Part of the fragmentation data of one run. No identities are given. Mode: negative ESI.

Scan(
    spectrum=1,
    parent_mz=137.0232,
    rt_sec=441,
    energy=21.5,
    peakList=[(93.0334, 100), (126.1167, 18), (137.0228, 87)]
)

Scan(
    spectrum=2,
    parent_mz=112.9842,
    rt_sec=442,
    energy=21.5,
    peakList=[(59.0486, 1), (68.9942, 100), (70.4394, 2), (112.9842, 9)]
)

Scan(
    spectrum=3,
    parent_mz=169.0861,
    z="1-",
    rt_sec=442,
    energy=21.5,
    peakList=[(54.9482, 3), (56.9510, 3), (70.9873, 6), (70.9913, 8), (71.0486, 9), (83.0487, 3), (84.0660, 3), (103.0264, 3), (125.0593, 7), (125.0958, 100), (151.0739, 4), (164.1992, 3), (169.0860, 33)]
)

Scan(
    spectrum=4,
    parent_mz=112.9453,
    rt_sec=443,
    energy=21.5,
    peakList=[(68.9942, 100)]
)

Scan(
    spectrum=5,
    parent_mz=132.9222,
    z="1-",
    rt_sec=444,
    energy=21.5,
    peakList=[(100.9322, 9), (115.9193, 100), (116.9194, 5), (132.9221, 19)]
)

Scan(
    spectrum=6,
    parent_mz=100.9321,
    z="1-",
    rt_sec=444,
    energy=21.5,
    peakList=[(99.9243, 26), (100.9005, 1), (100.9246, 23), (100.9321, 100)]
)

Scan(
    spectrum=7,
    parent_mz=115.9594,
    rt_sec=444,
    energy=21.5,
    peakList=[(70.6597, 12), (99.9243, 100), (115.9593, 6)]
)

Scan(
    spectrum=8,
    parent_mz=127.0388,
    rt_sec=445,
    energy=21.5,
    peakList=[(83.0486, 100), (85.8705, 40), (95.0974, 30), (127.0383, 43)]
)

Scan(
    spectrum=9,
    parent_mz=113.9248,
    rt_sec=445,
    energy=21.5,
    peakList=[(68.9942, 31), (69.9976, 27), (72.9153, 1), (97.9297, 10), (113.9248, 100)]
)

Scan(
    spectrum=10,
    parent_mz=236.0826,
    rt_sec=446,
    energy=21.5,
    peakList=[(91.9300, 16), (103.9188, 46), (107.9248, 14), (115.8942, 11), (145.9301, 20), (174.0088, 20), (176.0244, 74), (178.0401, 100), (236.0830, 25)]
)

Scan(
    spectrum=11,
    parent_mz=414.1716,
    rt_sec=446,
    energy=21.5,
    peakList=[(99.9241, 63), (115.9195, 27), (116.9267, 9), (144.9118, 8), (144.9223, 32), (160.1360, 8), (160.1531, 7), (369.1736, 100)]
)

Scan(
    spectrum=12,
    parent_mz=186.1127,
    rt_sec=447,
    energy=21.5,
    peakList=[(53.0065, 3), (99.9238, 4), (125.0958, 67), (142.8967, 8), (158.8921, 13), (186.1128, 100)]
)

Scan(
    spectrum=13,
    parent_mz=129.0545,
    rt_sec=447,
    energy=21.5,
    peakList=[(67.0923, 25), (84.9835, 45), (85.0279, 78), (99.9242, 100), (101.0228, 28), (129.0543, 62)]
)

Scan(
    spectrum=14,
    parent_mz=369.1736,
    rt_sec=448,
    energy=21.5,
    peakList=[(78.0931, 2), (115.9189, 2), (116.9271, 6), (233.1644, 4), (295.1833, 8), (295.2180, 2), (298.9404, 2), (318.1555, 2), (369.1734, 100)]
)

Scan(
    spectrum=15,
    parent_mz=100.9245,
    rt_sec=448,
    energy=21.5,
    peakList=[(99.9243, 32), (100.8984, 1), (100.9246, 27), (100.9321, 100), (100.9628, 1), (101.0232, 1)]
)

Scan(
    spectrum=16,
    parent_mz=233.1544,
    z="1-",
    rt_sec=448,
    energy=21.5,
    peakList=[(83.0485, 2), (116.0828, 1), (160.0253, 1), (188.9412, 1), (233.1541, 100)]
)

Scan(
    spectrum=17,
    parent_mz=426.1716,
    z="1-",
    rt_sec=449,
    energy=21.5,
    peakList=[(70.8795, 34), (82.9793, 5), (99.9244, 73), (100.9321, 16), (112.0343, 6), (115.9192, 23), (144.9225, 46), (170.7886, 7), (200.0990, 6), (381.1734, 100), (393.8805, 6)]
)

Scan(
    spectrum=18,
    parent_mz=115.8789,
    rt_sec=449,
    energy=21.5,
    peakList=[(97.9295, 5), (99.9243, 100), (115.8781, 6)]
)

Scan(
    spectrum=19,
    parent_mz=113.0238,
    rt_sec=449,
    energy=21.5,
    peakList=[(68.9942, 100), (69.5956, 3)]
)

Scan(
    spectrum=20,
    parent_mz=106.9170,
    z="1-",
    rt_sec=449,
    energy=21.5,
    peakList=[(59.0872, 20), (65.9971, 33), (80.9471, 19), (89.9242, 30), (106.9171, 100)]
)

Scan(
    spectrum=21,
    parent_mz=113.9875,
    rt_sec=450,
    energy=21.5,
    peakList=[(59.0487, 3), (68.9942, 100), (69.9976, 90), (97.9298, 36), (113.9874, 20)]
)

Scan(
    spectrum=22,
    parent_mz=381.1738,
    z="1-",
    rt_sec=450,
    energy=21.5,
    peakList=[(70.8970, 12), (78.8796, 2), (116.9272, 8), (151.8716, 2), (203.0173, 2), (229.2602, 2), (381.1738, 100)]
)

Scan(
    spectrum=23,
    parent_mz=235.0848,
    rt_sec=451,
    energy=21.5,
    peakList=[(86.9444, 22), (90.9322, 65), (102.9324, 67), (103.9192, 33), (128.1686, 26), (145.0157, 100), (145.9296, 31), (146.9585, 62), (206.2518, 32)]
)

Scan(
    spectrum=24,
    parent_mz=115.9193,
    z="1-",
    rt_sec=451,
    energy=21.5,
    peakList=[(99.9243, 10), (115.9193, 100)]
)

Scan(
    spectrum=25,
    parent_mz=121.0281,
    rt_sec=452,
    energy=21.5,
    peakList=[(94.0284, 3), (100.9242, 2), (113.8382, 1), (121.0281, 100)]
)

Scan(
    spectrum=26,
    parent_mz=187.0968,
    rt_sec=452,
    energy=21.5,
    peakList=[(59.0122, 2), (99.9243, 2), (108.9510, 2), (113.9249, 4), (115.9194, 2), (125.0957, 46), (142.8967, 6), (143.0700, 3), (143.1055, 3), (143.8974, 9), (158.8920, 7), (159.8932, 9), (167.8903, 2), (187.0967, 100)]
)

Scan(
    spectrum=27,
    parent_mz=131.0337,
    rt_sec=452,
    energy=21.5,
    peakList=[(71.0515, 19), (71.0557, 8), (85.0643, 10), (87.0437, 20), (98.9378, 5), (99.9243, 40), (99.9938, 4), (112.8924, 4), (113.9249, 100), (131.0336, 12)]
)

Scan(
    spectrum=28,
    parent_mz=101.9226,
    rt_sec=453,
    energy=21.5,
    peakList=[(99.9243, 100), (101.9226, 52)]
)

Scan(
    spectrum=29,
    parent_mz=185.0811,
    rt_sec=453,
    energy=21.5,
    peakList=[(123.0808, 12), (125.0959, 23), (127.8875, 13), (138.8904, 13), (140.8656, 9), (140.8989, 52), (141.0909, 100), (156.8938, 70), (185.0815, 87)]
)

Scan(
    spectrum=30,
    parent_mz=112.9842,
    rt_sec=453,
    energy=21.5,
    peakList=[(68.9942, 100), (112.9842, 11)]
)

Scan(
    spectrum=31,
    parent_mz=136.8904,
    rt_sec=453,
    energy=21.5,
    peakList=[(70.8904, 7), (70.8946, 4), (93.0331, 10), (95.0529, 2), (136.8905, 100)]
)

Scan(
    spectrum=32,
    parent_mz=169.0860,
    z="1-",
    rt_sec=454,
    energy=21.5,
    peakList=[(71.0126, 4), (71.0487, 5), (74.9234, 3), (83.0489, 4), (97.0649, 5), (97.9444, 4), (125.0599, 5), (125.0958, 100), (169.0861, 44)]
)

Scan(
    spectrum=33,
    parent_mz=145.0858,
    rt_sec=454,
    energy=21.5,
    peakList=[(83.0486, 2), (99.9240, 6), (100.9321, 76), (101.0595, 3), (101.9324, 8), (115.9193, 100), (116.9193, 11), (116.9273, 4), (145.0861, 1)]
)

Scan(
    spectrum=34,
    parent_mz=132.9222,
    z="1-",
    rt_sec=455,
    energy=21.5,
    peakList=[(100.9321, 9), (115.9193, 100), (116.9194, 4), (132.9222, 19)]
)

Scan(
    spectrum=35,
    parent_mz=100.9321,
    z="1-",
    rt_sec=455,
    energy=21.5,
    peakList=[(83.9289, 1), (100.9321, 100)]
)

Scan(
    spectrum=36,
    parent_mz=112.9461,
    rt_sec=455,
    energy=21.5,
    peakList=[(68.9942, 100), (70.6282, 1)]
)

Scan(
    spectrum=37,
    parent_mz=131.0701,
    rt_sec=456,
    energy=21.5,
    peakList=[(59.0124, 5), (72.9966, 5), (74.9156, 4), (85.0642, 10), (87.0437, 26), (98.9378, 8), (99.9243, 48), (113.0234, 6), (113.8633, 5), (113.9248, 100), (131.0703, 23)]
)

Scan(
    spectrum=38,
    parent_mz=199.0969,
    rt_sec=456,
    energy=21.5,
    peakList=[(70.9887, 62), (96.9248, 50), (97.9298, 33), (108.9244, 17), (110.9420, 42), (135.8828, 16), (140.1034, 14), (152.9152, 27), (155.1067, 75), (155.8926, 14), (156.8939, 48), (166.8906, 17), (182.8609, 14), (199.0965, 100)]
)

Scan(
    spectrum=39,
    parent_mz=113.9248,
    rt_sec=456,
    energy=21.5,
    peakList=[(68.0129, 1), (68.9942, 32), (69.9976, 29), (70.0260, 7), (70.0301, 2), (76.9693, 1), (97.9298, 13), (106.0035, 1), (113.9248, 100)]
)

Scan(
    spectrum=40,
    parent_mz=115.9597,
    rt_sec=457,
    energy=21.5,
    peakList=[(70.8347, 10), (99.9243, 100), (115.9595, 6)]
)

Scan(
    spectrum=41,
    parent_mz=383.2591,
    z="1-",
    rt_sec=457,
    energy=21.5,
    peakList=[(72.0905, 3), (138.0811, 3), (383.2593, 100)]
)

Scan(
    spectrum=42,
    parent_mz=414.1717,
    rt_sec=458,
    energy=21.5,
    peakList=[(61.9580, 5), (83.9747, 5), (92.1290, 5), (99.9244, 62), (100.9322, 15), (115.9194, 34), (144.9224, 49), (369.1738, 100), (397.2123, 6)]
)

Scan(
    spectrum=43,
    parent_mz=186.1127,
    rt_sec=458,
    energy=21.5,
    peakList=[(71.0484, 4), (71.0503, 4), (71.0546, 11), (125.0958, 63), (127.8882, 4), (139.8883, 4), (141.9040, 6), (142.8970, 10), (158.8911, 9), (167.9536, 4), (186.1126, 100)]
)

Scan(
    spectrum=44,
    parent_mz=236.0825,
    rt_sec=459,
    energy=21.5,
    peakList=[(70.0194, 83), (70.0235, 12), (73.0076, 8), (91.9299, 18), (103.9187, 28), (106.9418, 10), (112.9841, 10), (145.9291, 13), (174.0087, 28), (176.0240, 65), (178.0399, 100), (180.8923, 9), (190.9269, 13), (236.0841, 14)]
)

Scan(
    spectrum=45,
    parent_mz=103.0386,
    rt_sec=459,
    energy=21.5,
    peakList=[(57.0331, 100), (59.0486, 28), (99.9242, 33), (100.9245, 97), (103.0388, 40)]
)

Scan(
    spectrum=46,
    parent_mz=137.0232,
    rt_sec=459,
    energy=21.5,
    peakList=[(64.7201, 15), (65.2038, 13), (71.1965, 51), (71.2012, 29), (71.2044, 22), (72.3647, 13), (74.8681, 13), (93.0330, 86), (95.3585, 12), (137.0235, 100)]
)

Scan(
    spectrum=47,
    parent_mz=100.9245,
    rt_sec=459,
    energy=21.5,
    peakList=[(99.9243, 31), (100.8958, 1), (100.9027, 1), (100.9246, 27), (100.9321, 100), (100.9650, 1)]
)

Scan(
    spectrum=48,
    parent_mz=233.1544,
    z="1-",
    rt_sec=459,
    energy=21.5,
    peakList=[(51.0386, 1), (83.0486, 2), (97.0642, 1), (178.0110, 1), (233.1542, 100)]
)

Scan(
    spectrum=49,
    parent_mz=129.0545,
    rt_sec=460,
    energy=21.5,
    peakList=[(70.8788, 100), (70.8823, 17), (80.9547, 15), (84.9833, 29), (85.0281, 29), (87.1100, 16), (99.9243, 62), (106.8786, 17), (115.9190, 20), (129.0546, 41)]
)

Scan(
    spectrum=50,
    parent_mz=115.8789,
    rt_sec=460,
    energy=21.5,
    peakList=[(71.0560, 10), (99.9243, 100)]
)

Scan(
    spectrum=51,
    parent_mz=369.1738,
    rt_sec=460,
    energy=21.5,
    peakList=[(86.9456, 2), (113.8396, 2), (116.9272, 6), (148.0804, 2), (233.1655, 9), (295.1807, 7), (369.1735, 100)]
)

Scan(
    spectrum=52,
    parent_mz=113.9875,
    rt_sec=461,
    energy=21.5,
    peakList=[(52.9896, 2), (59.0488, 3), (65.9912, 2), (68.9942, 100), (69.9976, 91), (83.9943, 2), (84.0824, 2), (95.0902, 2), (97.9298, 42), (113.9876, 16)]
)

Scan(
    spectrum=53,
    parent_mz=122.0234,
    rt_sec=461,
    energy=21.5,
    peakList=[(83.8909, 8), (94.0283, 36), (122.0233, 100)]
)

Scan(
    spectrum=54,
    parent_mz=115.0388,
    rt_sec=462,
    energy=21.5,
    peakList=[(68.9942, 10), (70.8778, 6), (70.8814, 2), (71.0125, 1), (83.9291, 2), (97.9298, 10), (99.9243, 100)]
)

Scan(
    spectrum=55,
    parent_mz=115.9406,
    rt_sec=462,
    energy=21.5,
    peakList=[(99.9243, 100)]
)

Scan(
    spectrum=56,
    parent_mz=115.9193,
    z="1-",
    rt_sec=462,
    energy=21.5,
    peakList=[(99.9243, 10), (115.9193, 100)]
)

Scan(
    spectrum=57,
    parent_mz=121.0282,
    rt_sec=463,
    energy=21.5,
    peakList=[(93.9088, 2), (94.0282, 4), (121.0282, 100)]
)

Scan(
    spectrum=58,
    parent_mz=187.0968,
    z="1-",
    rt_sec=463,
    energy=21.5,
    peakList=[(113.9249, 6), (116.9269, 2), (125.0958, 50), (126.0993, 2), (142.8971, 4), (142.9281, 3), (143.8978, 7), (152.1082, 2), (158.8924, 9), (159.8927, 14), (169.0862, 3), (187.0968, 100)]
)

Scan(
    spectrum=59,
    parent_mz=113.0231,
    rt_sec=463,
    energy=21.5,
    peakList=[(68.9942, 100)]
)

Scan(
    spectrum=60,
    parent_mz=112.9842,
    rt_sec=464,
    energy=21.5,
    peakList=[(68.9942, 100), (112.9842, 10)]
)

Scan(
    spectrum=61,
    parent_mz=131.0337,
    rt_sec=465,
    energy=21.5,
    peakList=[(59.0123, 4), (85.0643, 9), (87.0435, 21), (98.9374, 4), (99.9241, 31), (113.9248, 100), (131.0336, 10)]
)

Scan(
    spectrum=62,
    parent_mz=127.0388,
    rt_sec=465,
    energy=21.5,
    peakList=[(54.0606, 28), (83.0486, 100), (127.0387, 52)]
)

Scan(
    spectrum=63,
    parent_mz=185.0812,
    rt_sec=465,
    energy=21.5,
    peakList=[(50.9784, 8), (52.9819, 7), (79.9907, 8), (87.1135, 8), (125.0958, 19), (136.9518, 8), (138.8891, 9), (140.8987, 56), (141.0909, 100), (156.8938, 67), (185.0812, 79)]
)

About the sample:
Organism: Solanum lycopersicum
Instrument: Thermo Q Exactive Plus Orbitrap
Study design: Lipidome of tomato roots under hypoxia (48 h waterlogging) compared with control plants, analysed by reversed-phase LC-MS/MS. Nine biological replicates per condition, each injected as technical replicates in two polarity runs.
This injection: method: C30 reversed phase, negative mode; strain: Moneymaker; extract: isopropanol/chloroform/methanol lipid extraction; treatment: hypoxia (48 h waterlogging); material: roots
Study: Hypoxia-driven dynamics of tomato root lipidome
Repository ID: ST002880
